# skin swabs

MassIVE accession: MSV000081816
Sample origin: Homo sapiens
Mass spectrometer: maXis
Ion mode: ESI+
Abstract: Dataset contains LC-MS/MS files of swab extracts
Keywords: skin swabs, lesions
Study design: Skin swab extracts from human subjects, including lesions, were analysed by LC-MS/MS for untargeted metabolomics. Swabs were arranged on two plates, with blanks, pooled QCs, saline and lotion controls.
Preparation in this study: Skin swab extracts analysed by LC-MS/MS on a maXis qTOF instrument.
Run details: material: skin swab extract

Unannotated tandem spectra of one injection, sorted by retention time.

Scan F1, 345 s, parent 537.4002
81.067:208 89.063:184 147.103:217 191.131:177 203.109:167 212.236:319 228.118:169 255.242:360 481.216:210 494.406:682 495.319:422 495.402:176 497.812:174 537.406:999

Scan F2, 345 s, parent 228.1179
137.966:592 154.995:999 187.172:776 192.096:175 204.018:582 210.105:621

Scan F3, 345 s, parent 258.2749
112.095:96 133.109:90 143.092:85 146.100:75 209.152:17 239.140:37 256.747:33 258.279:999

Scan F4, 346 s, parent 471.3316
171.117:454 177.112:688 179.144:831 195.145:420 205.153:398 227.198:420 283.195:415 290.220:411 297.145:441 410.170:459 423.164:407 429.336:402 437.300:394 469.293:999

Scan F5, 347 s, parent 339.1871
98.985:999 143.010:946 201.171:894 229.088:796 267.141:391 276.235:398 289.076:481 302.221:548 303.220:654 303.239:871 319.225:623 320.230:443 322.309:556 337.177:879

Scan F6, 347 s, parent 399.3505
296.295:999 297.298:237 399.356:170

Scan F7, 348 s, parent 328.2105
85.102:163 105.036:177 136.046:281 191.129:380 231.233:999 248.260:501 251.196:256 267.174:160 267.191:160 272.255:194 291.134:158 302.255:295 311.167:346 326.351:172

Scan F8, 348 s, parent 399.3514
296.296:999 297.297:188

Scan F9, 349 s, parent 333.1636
135.123:188 145.098:175 151.106:198 159.116:184 161.133:152 189.125:194 253.216:999 254.225:309 261.096:184 271.238:188 281.194:194 294.247:198 299.223:284 331.185:254

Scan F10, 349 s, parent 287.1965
105.072:653 121.103:572 153.097:447 170.103:451 185.134:442 215.145:365 225.159:687 231.210:341 232.225:461 245.150:360 251.179:562 252.202:408 269.190:999 271.202:773

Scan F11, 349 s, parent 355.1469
113.076:351 129.074:466 143.004:404 149.136:365 230.210:380 278.218:332 297.258:389 301.221:836 313.180:514 315.283:480 319.228:437 331.304:999 336.243:370 337.241:332

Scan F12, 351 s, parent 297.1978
155.104:100 156.857:106 193.027:486 233.135:257 237.118:552 249.130:508 250.220:240 257.250:999 271.154:396

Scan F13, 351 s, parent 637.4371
255.212:54 273.222:33 301.219:47 319.228:999 320.227:171 635.387:66 635.432:125

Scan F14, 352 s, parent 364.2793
125.023:232 149.100:226 165.075:229 173.133:255 193.118:218 256.220:220 261.179:198 301.216:759 303.229:553 319.225:999 320.228:415 323.242:240 325.154:203 345.289:206

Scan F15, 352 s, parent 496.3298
104.107:312 133.089:328 184.073:999 185.076:373 235.152:186 273.239:243 305.130:216 321.121:210 322.190:184 415.304:795 416.215:204 416.319:263 437.331:241 481.367:536

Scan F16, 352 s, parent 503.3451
159.116:102 187.149:435 201.162:201 367.303:114 391.302:114 409.313:409 410.317:213 413.307:419 419.294:152 437.299:255 455.314:320 483.308:169 484.321:95 501.316:999

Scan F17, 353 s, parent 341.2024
98.987:123 143.013:256 188.153:100 248.173:87 290.211:97 301.187:79 301.210:98 319.653:107 323.200:999 324.195:403 325.198:80 327.085:85 339.199:167 339.227:83

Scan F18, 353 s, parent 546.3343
133.089:75 177.111:55 184.075:120 192.148:44 226.097:61 228.077:45 228.121:999 229.117:81 323.204:46 341.208:201 342.211:51 469.294:60 502.326:73 544.325:46

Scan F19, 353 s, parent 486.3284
85.103:762 113.060:861 161.132:846 191.126:755 203.143:808 213.161:701 243.145:831 247.206:846 341.177:999 375.197:930 407.332:739 452.247:739 469.291:892 484.806:945

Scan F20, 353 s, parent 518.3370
133.086:591 159.098:268 175.125:323 177.095:304 178.118:307 187.149:564 221.137:579 241.141:268 245.092:289 276.151:292 455.324:442 501.322:999 502.327:399 518.331:594

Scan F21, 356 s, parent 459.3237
107.083:42 133.099:36 140.084:34 184.998:34 206.165:42 219.136:49 271.256:35 283.175:36 351.272:36 421.311:51 437.222:33 440.343:48 457.286:42 459.330:999

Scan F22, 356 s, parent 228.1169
107.089:456 167.138:184 169.164:230 172.889:75 173.134:313 174.076:393 186.112:176 187.131:297 187.167:389 188.166:230 191.141:631 210.045:322 214.099:125 228.120:999

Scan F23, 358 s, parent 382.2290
89.061:41 133.115:45 200.199:34 227.176:34 240.235:85 255.207:45 274.711:33 295.205:42 296.294:66 330.195:36 341.208:999 342.215:140 372.265:54 382.234:134

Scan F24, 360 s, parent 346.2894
212.237:60 240.232:999 241.235:116 318.299:64

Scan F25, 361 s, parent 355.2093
89.061:99 107.071:999 108.074:104 169.197:42 187.028:219 254.245:32 275.258:205 355.212:43

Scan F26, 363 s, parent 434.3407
189.163:31 212.244:47 228.126:60 240.232:999 241.240:80 242.238:50 331.178:31 355.280:52 390.321:101 406.354:65 434.346:736

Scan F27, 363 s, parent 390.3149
89.063:48 212.235:38 240.232:999 241.234:72 255.248:37 284.219:41 336.991:34 349.180:45 349.226:74 353.266:34 363.329:44 387.727:61 388.209:38 390.321:402

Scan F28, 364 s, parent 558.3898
89.060:26 133.087:19 177.115:34 195.126:14 221.136:12 254.247:27 255.259:13 256.254:16 277.207:16 305.158:148 306.157:19 555.306:14 556.447:17 558.396:999

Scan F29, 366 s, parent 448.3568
132.103:32 240.240:43 254.247:999 255.249:276 337.158:36 404.329:63 406.349:44 429.302:37 448.360:303

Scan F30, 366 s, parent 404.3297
121.102:33 178.996:32 182.950:30 253.992:45 254.248:999 255.253:119 307.246:33 320.290:51 323.292:34 324.295:46 331.107:35 360.311:36 362.323:56 365.149:35

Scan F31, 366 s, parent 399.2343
89.060:74 113.132:39 133.086:90 151.097:377 257.250:41 271.155:38 319.284:999 320.289:168

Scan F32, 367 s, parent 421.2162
341.265:999 342.272:147

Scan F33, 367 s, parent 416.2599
89.066:51 111.123:34 151.096:184 254.248:31 319.285:999 320.286:105

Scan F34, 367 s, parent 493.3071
109.103:50 132.109:49 149.132:55 166.121:50 255.251:75 329.182:46 349.296:47 365.166:54 373.196:108 394.210:52 414.209:64 450.375:49 453.161:97 493.312:999

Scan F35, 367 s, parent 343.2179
105.036:234 113.961:161 163.069:141 183.208:209 240.232:128 255.206:221 257.244:169 299.205:194 301.181:269 307.198:189 325.214:428 327.080:141 341.207:999 341.268:272

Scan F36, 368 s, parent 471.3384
119.085:250 187.147:244 199.148:331 201.166:344 219.173:343 247.172:437 287.162:269 328.189:256 408.154:339 409.309:439 435.330:310 437.345:280 454.335:243 471.341:999

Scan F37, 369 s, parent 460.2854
133.087:78 195.125:93 251.109:40 363.309:999 364.312:274 365.320:33 378.329:46 380.335:216 458.165:36

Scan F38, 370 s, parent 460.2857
89.062:62 133.086:36 195.124:141 196.126:36 254.242:34 257.245:64 341.233:35 363.311:999 364.313:300 378.335:53 380.333:186 381.333:97 441.346:44 458.518:33

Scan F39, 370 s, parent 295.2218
99.087:75 135.120:70 149.111:63 151.114:280 152.113:59 153.095:68 221.151:62 225.115:68 231.219:87 250.223:59 251.178:96 258.825:64 277.217:999 278.220:135

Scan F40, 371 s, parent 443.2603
89.060:42 133.088:109 169.195:44 177.110:37 195.123:146 233.197:52 257.233:36 315.181:44 363.309:999 364.310:284 365.307:41 379.336:69 399.247:88 427.303:115

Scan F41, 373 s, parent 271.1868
177.134:46 201.081:180 207.217:175 211.004:165 211.096:214 235.202:367 251.189:92 253.213:221 271.191:999

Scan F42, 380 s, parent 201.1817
85.103:95 89.063:235 97.903:32 133.106:96 137.966:76 158.957:92 163.149:247 164.150:99 201.185:999

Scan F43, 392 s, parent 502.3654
89.061:52 121.065:104 133.088:147 163.114:48 165.090:87 177.112:104 209.120:50 247.207:100 253.141:36 291.231:133 359.205:259 485.346:999 486.348:174 487.354:37

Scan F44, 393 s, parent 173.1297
131.086:180 131.200:18 173.132:999

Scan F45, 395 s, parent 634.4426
121.066:114 133.084:133 177.107:65 191.109:68 203.068:73 228.116:67 251.131:84 291.319:66 292.232:140 310.202:61 617.380:60 617.430:335 631.445:55 634.451:999

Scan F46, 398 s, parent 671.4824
133.087:561 134.091:282 169.189:252 177.111:999 205.141:403 215.199:379 221.138:357 240.233:303 265.168:255 299.128:309 414.354:282 492.789:287 505.357:268 551.299:268

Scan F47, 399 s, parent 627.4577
101.096:300 130.092:303 131.110:383 133.098:338 218.082:319 218.162:341 259.232:319 282.283:463 379.158:281 433.711:278 561.406:287 593.349:463 624.041:281 625.366:999

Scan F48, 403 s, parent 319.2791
89.061:382 90.068:32 133.088:341 151.096:999 152.103:76 169.194:40 243.175:31 257.248:33

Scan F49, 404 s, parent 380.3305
89.065:99 161.116:78 177.112:148 195.124:107 195.136:123 217.122:86 257.246:81 318.102:91 319.296:84 321.258:100 341.213:95 343.224:100 363.310:999 364.314:180

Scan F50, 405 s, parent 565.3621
87.083:24 177.112:30 185.179:42 269.840:31 273.244:55 331.297:40 419.909:34 482.407:34 487.360:48 562.358:147 562.871:72 563.363:29 563.399:34 565.370:999

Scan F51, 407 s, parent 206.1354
102.058:81 155.073:15 181.011:16 188.126:157 189.154:61 206.138:999

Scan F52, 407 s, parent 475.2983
87.082:195 135.116:182 138.094:191 147.102:191 161.137:189 166.093:180 179.103:220 261.055:189 359.309:240 373.217:199 377.728:184 471.382:184 472.797:199 473.340:999

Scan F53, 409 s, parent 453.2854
103.039:693 125.135:687 133.108:923 177.112:623 187.144:668 203.060:630 215.179:713 254.142:528 261.214:865 271.273:560 275.118:636 315.180:999 351.699:948 450.814:566

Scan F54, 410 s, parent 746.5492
89.063:23 131.072:25 133.087:183 177.114:133 221.138:42 265.162:27 309.188:23 425.210:19 503.309:20 547.334:104 548.344:41 561.325:22 743.466:23 746.559:999

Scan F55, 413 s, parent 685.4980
133.087:241 171.112:57 177.113:307 228.125:166 229.220:86 265.175:116 296.291:56 315.286:66 427.208:78 459.290:62 503.308:999 504.314:251 528.180:64 620.460:124

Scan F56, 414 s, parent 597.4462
89.061:87 133.085:273 134.088:36 177.113:201 221.138:54 265.162:41 371.228:32 415.253:999 416.257:138

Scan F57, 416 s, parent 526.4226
89.061:54 133.087:300 134.088:30 177.115:185 221.138:48 239.153:33 283.175:46 327.156:45 327.200:987 328.205:91 509.407:180 510.407:36 526.430:999

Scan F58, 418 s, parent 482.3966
133.087:191 161.126:50 177.112:119 229.222:37 283.176:999 284.177:164 401.241:37 465.377:247 480.300:37

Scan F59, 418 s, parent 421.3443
89.057:75 133.087:178 177.116:110 178.115:49 199.148:46 221.142:45 239.119:56 239.148:999 240.149:50 257.154:54 257.249:57 325.249:45 377.327:62 421.344:71

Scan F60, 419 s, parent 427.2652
89.060:62 107.073:34 133.085:85 151.099:407 152.100:79 163.110:32 202.125:33 241.250:67 320.144:38 347.271:39 347.316:999 348.318:199 349.322:32 407.333:41
